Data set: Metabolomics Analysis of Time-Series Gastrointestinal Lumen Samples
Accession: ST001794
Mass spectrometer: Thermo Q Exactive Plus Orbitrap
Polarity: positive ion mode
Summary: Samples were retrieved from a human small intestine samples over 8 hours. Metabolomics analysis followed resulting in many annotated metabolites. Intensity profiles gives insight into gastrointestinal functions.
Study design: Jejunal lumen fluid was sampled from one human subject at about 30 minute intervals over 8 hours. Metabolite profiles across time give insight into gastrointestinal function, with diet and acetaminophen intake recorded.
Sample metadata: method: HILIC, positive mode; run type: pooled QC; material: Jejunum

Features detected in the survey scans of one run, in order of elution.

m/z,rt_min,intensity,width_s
346.162,8.88,3.8e5,3
290.136,8.88,3.6e5,5
497.161,8.88,3.4e5,3
89.076,8.88,3.0e5,3
406.133,8.88,2.8e5,4
872.486,8.88,2.5e5,3
178.108,8.88,2.4e5,3
130.050,8.88,2.6e6,3
133.069,8.88,1.9e6,3
294.182,8.88,1.6e6,3
200.104,8.88,1.6e6,3
135.082,8.88,1.3e6,3
493.197,8.88,7.5e5,3
490.178,8.88,5.9e5,3
105.074,8.88,5.2e5,3
649.197,8.88,4.4e5,3
495.210,8.88,4.0e5,3
107.087,8.88,3.1e5,3
240.096,8.89,1.2e6,4
87.063,8.89,1.2e6,2
150.073,8.89,6.5e5,3
152.083,8.89,6.4e5,3
86.057,8.89,6.2e5,2
162.077,8.89,6.0e5,10
101.079,8.89,5.6e5,145
102.055,8.89,4.8e5,3
582.213,8.89,3.1e5,3
276.120,8.90,2.7e6,4
75.100,8.90,1.3e6,4
304.151,8.90,9.3e5,3
333.193,8.90,5.0e5,4
398.205,8.90,4.7e5,9
594.287,8.90,2.5e5,2
319.064,8.90,2.4e5,4
286.093,8.91,1.9e6,3
201.087,8.91,1.8e6,4
124.040,8.91,3.7e5,2
219.098,8.91,2.1e6,3
456.294,8.91,1.0e6,4
326.183,8.91,5.5e5,3
345.226,8.91,3.1e5,2
583.197,8.91,2.8e5,2
335.096,8.91,2.7e5,3
241.080,8.92,7.5e5,3
221.114,8.93,1.1e6,3
100.112,8.93,6.1e5,7
260.125,8.94,6.7e5,6
214.032,8.94,6.6e5,17
243.096,8.94,2.9e5,3
177.087,8.95,2.8e6,3
198.085,8.95,1.6e6,2
72.081,8.95,1.5e6,5
199.069,8.95,1.4e6,2
159.077,8.95,1.3e6,4
359.241,8.95,4.6e5,4
251.112,8.95,3.3e5,3
269.162,8.95,2.1e6,4
540.203,8.95,2.7e5,3
641.400,8.95,2.5e5,5
111.092,8.96,2.7e6,6
85.029,8.96,6.3e5,1
226.080,8.96,3.7e5,4
188.176,8.97,1.8e6,3
230.114,8.97,7.9e5,3
519.205,8.97,5.2e5,4
555.242,8.97,3.4e5,3
216.064,8.98,1.5e6,3
558.181,8.98,3.7e5,2
284.136,8.98,3.4e5,3
214.148,8.99,6.6e5,9
345.178,8.99,5.1e5,9
331.235,8.99,4.3e5,5
264.120,8.99,3.6e5,3
91.039,8.99,1.3e6,5
561.215,8.99,7.3e5,3
546.215,8.99,6.9e5,3
495.210,8.99,4.3e5,5
187.072,8.99,3.2e5,2
289.093,8.99,3.0e5,8
493.197,9.00,8.9e5,4
490.178,9.00,8.7e5,8
294.182,9.00,6.8e5,4
475.178,9.00,6.7e5,4
354.214,9.00,3.8e5,2
333.193,9.00,3.6e5,3
542.143,9.00,3.4e5,3
181.071,9.00,3.1e5,4
302.135,9.00,2.9e5,6
128.043,9.00,2.6e5,3
217.155,9.01,9.3e5,3
397.220,9.01,7.5e5,5
381.080,9.01,6.5e5,13
319.162,9.01,4.0e5,2
307.103,9.01,2.9e5,3
219.134,9.01,2.7e5,3
403.183,9.01,2.6e5,4
626.209,9.01,2.4e5,2
72.081,9.02,1.5e6,3
301.151,9.02,1.1e6,4
555.290,9.02,7.9e5,3
600.373,9.02,4.9e5,3
317.219,9.02,2.9e5,4
118.086,9.03,2.0e6,2
75.100,9.03,1.4e6,3
119.069,9.03,2.9e5,90
91.275,9.03,2.8e5,12
214.036,9.03,5.0e5,7
340.199,9.03,3.7e5,4
361.246,9.05,3.1e5,5
372.189,9.06,1.5e6,3
387.162,9.06,1.4e6,8
60.045,9.06,6.0e5,9
332.146,9.06,2.9e5,4
489.194,9.06,2.9e5,8
91.039,9.06,1.9e6,2
204.087,9.06,1.3e6,3
109.029,9.06,9.8e5,7
428.215,9.06,9.6e5,5
342.140,9.06,6.9e5,4
180.087,9.06,6.8e5,8
650.856,9.06,6.3e5,2
81.034,9.06,4.5e5,7
115.039,9.06,4.0e5,4
252.108,9.06,3.9e5,4
667.231,9.06,3.6e5,3
90.036,9.06,2.8e5,8
234.098,9.06,2.5e5,4
237.091,9.07,2.4e6,2
72.081,9.07,1.6e6,4
702.268,9.07,1.5e6,4
685.241,9.07,1.3e6,4
401.178,9.07,1.0e6,8
345.225,9.07,6.5e5,5
99.044,9.07,6.2e5,4
326.183,9.07,6.2e5,3
131.129,9.07,5.8e5,3
455.226,9.07,5.3e5,3
69.034,9.07,5.2e5,4
61.029,9.07,5.0e5,4
373.173,9.07,4.5e5,3
205.083,9.07,4.4e5,3
73.029,9.07,2.7e5,3
103.039,9.07,2.4e5,3
371.241,9.07,2.4e5,3
261.201,9.07,2.4e5,3
406.183,9.08,4.5e5,10
454.304,9.08,4.4e5,8
547.200,9.08,4.2e5,3
478.178,9.08,3.1e5,3
428.288,9.08,2.5e5,4
519.205,9.09,1.1e6,3
135.102,9.09,7.9e5,61
522.204,9.09,4.4e5,4
607.321,9.09,3.9e5,2
429.218,9.09,2.7e5,4
469.242,9.09,2.3e5,7
116.107,9.10,9.0e5,2
214.145,9.10,4.8e5,3
334.162,9.10,3.2e5,3
118.087,9.10,2.1e6,5
709.229,9.10,7.5e5,12
153.103,9.10,4.5e5,6
293.682,9.10,3.7e5,4
78.578,9.10,2.9e5,11
275.136,9.11,9.0e5,3
581.306,9.11,6.2e5,4
586.358,9.11,6.0e5,3
580.315,9.11,2.7e5,3
442.278,9.11,2.4e5,3
569.324,9.12,8.9e5,4
214.036,9.12,6.3e5,3
100.112,9.12,6.3e5,65
297.118,9.12,4.5e5,3
358.173,9.13,6.0e5,3
356.194,9.13,4.2e5,3
133.061,9.13,3.3e5,3
139.123,9.14,1.9e6,106
85.029,9.14,9.9e5,3
375.236,9.14,2.5e5,3
116.107,9.14,1.0e6,8
249.109,9.14,8.1e5,3
223.075,9.14,6.9e5,3
475.216,9.14,5.7e5,2
497.198,9.14,5.7e5,3
343.235,9.14,2.7e5,8
177.087,9.15,1.0e6,3
326.145,9.15,3.0e5,10
245.058,9.15,2.7e5,3
218.114,9.17,1.6e6,2
240.096,9.17,4.8e5,3
582.213,9.17,2.4e5,2
248.125,9.17,1.9e6,3
358.162,9.17,1.5e6,3
390.198,9.17,4.5e5,5
183.087,9.17,2.8e5,5
459.293,9.17,2.7e5,3
270.107,9.17,2.6e5,3
367.122,9.18,2.7e6,5
260.198,9.18,2.2e6,4
214.100,9.18,1.1e6,20
86.097,9.18,8.0e5,1
484.253,9.18,7.3e5,3
267.102,9.18,4.2e5,2
317.219,9.18,3.8e5,4
291.069,9.18,3.6e5,3
506.234,9.18,2.6e5,4
72.081,9.19,1.6e6,7
509.149,9.19,8.1e5,3
103.123,9.19,5.0e5,2
306.160,9.19,2.9e5,3
86.097,9.20,1.5e6,1
111.092,9.22,2.5e6,5
276.120,9.22,6.2e5,3
77.039,9.22,1.9e6,41
214.032,9.22,6.6e5,19
206.153,9.22,6.5e5,5
226.080,9.23,1.9e6,2
187.072,9.23,8.0e5,3
186.088,9.23,6.3e5,3
568.198,9.23,4.0e5,3
249.109,9.24,8.3e5,3
278.154,9.24,4.8e5,3
231.099,9.24,4.1e5,4
203.140,9.24,3.8e5,3
229.080,9.25,2.4e5,4
372.189,9.25,1.6e6,7
394.171,9.25,6.9e5,6
571.322,9.25,5.0e5,4
497.149,9.25,2.9e5,6
207.098,9.26,1.2e6,4
366.140,9.26,2.9e5,3
227.065,9.26,2.9e5,5
552.192,9.26,2.7e5,2
286.165,9.26,2.5e5,3
274.188,9.28,2.3e6,3
535.289,9.28,1.5e6,3
122.097,9.28,9.0e5,26
185.129,9.28,3.5e5,4
74.094,9.28,2.4e5,14
369.251,9.28,2.3e5,4
248.125,9.29,1.8e6,3
255.146,9.29,1.5e6,4
234.109,9.29,1.4e6,3
205.083,9.29,1.0e6,6
256.091,9.29,5.6e5,3
270.107,9.29,4.3e5,2
356.194,9.29,3.7e5,4
375.225,9.29,2.9e5,4
319.141,9.29,2.5e5,5
163.072,9.29,1.5e6,3
327.129,9.29,4.9e5,3
185.054,9.29,2.8e5,2
305.146,9.30,7.1e5,3
239.140,9.30,4.4e5,5
346.173,9.31,7.3e5,3
214.031,9.31,5.5e5,5
175.145,9.32,2.4e6,3
118.087,9.32,2.3e6,12
276.120,9.32,2.0e6,3
85.029,9.32,1.5e6,2
137.064,9.32,8.9e5,2
116.107,9.32,8.6e5,2
88.112,9.32,6.7e5,47
389.240,9.32,3.0e5,4
522.204,9.33,1.3e6,3
127.039,9.33,1.1e6,3
325.114,9.33,1.1e6,3
550.236,9.33,1.1e6,3
97.029,9.33,8.6e5,3
145.050,9.33,6.0e5,3
343.125,9.33,4.9e5,3
223.076,9.33,3.4e5,3
802.345,9.33,3.4e5,3
118.087,9.33,2.2e6,2
342.140,9.33,5.7e5,3
189.135,9.33,4.1e5,3
641.235,9.33,3.0e5,3
272.136,9.33,2.4e5,3
277.104,9.34,1.0e6,3
309.130,9.34,1.0e6,9
190.083,9.34,5.9e5,2
344.140,9.34,5.8e5,3
371.691,9.34,4.3e5,3
562.311,9.34,3.3e5,3
407.233,9.34,3.2e5,4
209.129,9.35,5.5e5,3
347.230,9.35,4.4e5,2
281.659,9.35,4.1e5,4
212.065,9.35,3.8e5,2
364.122,9.35,2.7e5,2
623.317,9.35,2.4e5,2
294.113,9.36,1.6e6,3
116.107,9.36,9.2e5,12
304.162,9.36,4.5e5,2
479.181,9.36,3.5e5,4
287.125,9.36,2.4e5,3
111.092,9.37,2.4e6,8
137.064,9.37,1.9e6,10
95.049,9.37,6.7e5,95
387.150,9.37,2.5e5,2
61.040,9.37,2.3e5,35
274.188,9.37,1.5e6,4
338.183,9.37,1.1e6,4
214.035,9.37,6.3e5,3
75.100,9.38,1.2e6,4
214.102,9.38,1.2e6,24
448.205,9.38,3.4e5,3
505.227,9.38,3.1e5,2
214.143,9.38,2.8e5,3
388.256,9.38,2.6e5,4
259.141,9.38,2.5e5,6
134.045,9.39,3.3e5,13
89.108,9.40,2.6e6,3
235.093,9.40,6.8e5,3
505.261,9.40,3.6e5,2
255.108,9.40,2.8e5,3
462.219,9.41,1.5e6,3
434.188,9.41,1.2e6,3
417.161,9.41,4.0e5,3
455.117,9.41,2.9e5,3
204.099,9.41,2.2e6,2
226.080,9.41,1.0e6,2
114.092,9.41,6.4e5,34
163.072,9.41,5.3e5,3
256.091,9.41,5.2e5,2
253.086,9.41,4.0e5,3
284.086,9.41,3.7e5,2
88.076,9.42,2.8e6,8
262.104,9.42,1.2e6,3
310.177,9.42,7.8e5,5
503.753,9.42,3.9e5,3
295.097,9.42,3.4e5,2
269.114,9.42,2.8e5,3
403.256,9.43,2.5e5,3
436.241,9.44,7.0e5,5
161.129,9.44,3.7e5,5
145.050,9.44,2.4e5,3
258.109,9.45,1.1e6,4
550.236,9.45,8.0e5,3
305.146,9.45,7.2e5,3
85.029,9.45,5.3e5,3
325.114,9.45,5.3e5,3
347.230,9.45,3.4e5,6
641.234,9.45,3.4e5,3
127.039,9.45,3.3e5,3
312.167,9.45,3.2e5,3
97.029,9.45,3.1e5,2
597.800,9.45,2.9e5,3
257.125,9.45,8.9e5,3
280.097,9.45,4.8e5,3
341.219,9.45,2.8e5,4
297.118,9.46,1.2e6,3
305.135,9.46,2.7e5,2
360.151,9.47,1.2e6,3
388.182,9.47,1.1e6,3
305.125,9.47,3.9e5,6
397.239,9.47,3.7e5,3
264.120,9.47,3.0e5,2
365.106,9.48,2.2e6,3
90.092,9.48,8.9e5,26
510.761,9.48,5.5e5,3
241.130,9.48,4.1e5,4
276.120,9.49,2.4e6,3
298.102,9.49,6.3e5,3
766.370,9.50,3.8e5,2
217.082,9.50,3.0e5,7
235.093,9.51,7.7e5,4
160.074,9.51,2.5e5,4
341.108,9.51,2.5e5,2
234.109,9.52,2.4e6,3
256.091,9.52,8.4e5,2
214.147,9.52,7.1e5,20
214.106,9.52,5.6e5,69
255.146,9.52,2.8e5,4
319.141,9.52,1.6e6,6
193.082,9.52,1.5e6,3
214.102,9.52,1.1e6,11
215.065,9.52,3.1e5,3
291.131,9.52,3.1e5,2
375.225,9.53,5.3e5,3
507.773,9.53,5.1e5,3
205.155,9.53,2.9e5,4
342.141,9.53,2.7e5,7
283.102,9.54,9.6e5,2
190.083,9.54,9.1e5,3
164.074,9.54,6.9e5,4
212.065,9.54,5.0e5,2
428.177,9.54,4.0e5,4
261.120,9.55,2.0e6,3
386.167,9.55,6.1e5,3
242.075,9.55,5.1e5,2
102.055,9.55,3.5e5,5
170.093,9.55,2.8e5,3
110.072,9.56,1.7e6,2
220.093,9.56,1.1e6,2
587.317,9.56,2.4e5,3
115.103,9.56,8.6e5,4
160.102,9.56,8.3e5,4
550.236,9.56,6.1e5,2
546.204,9.56,2.5e5,4
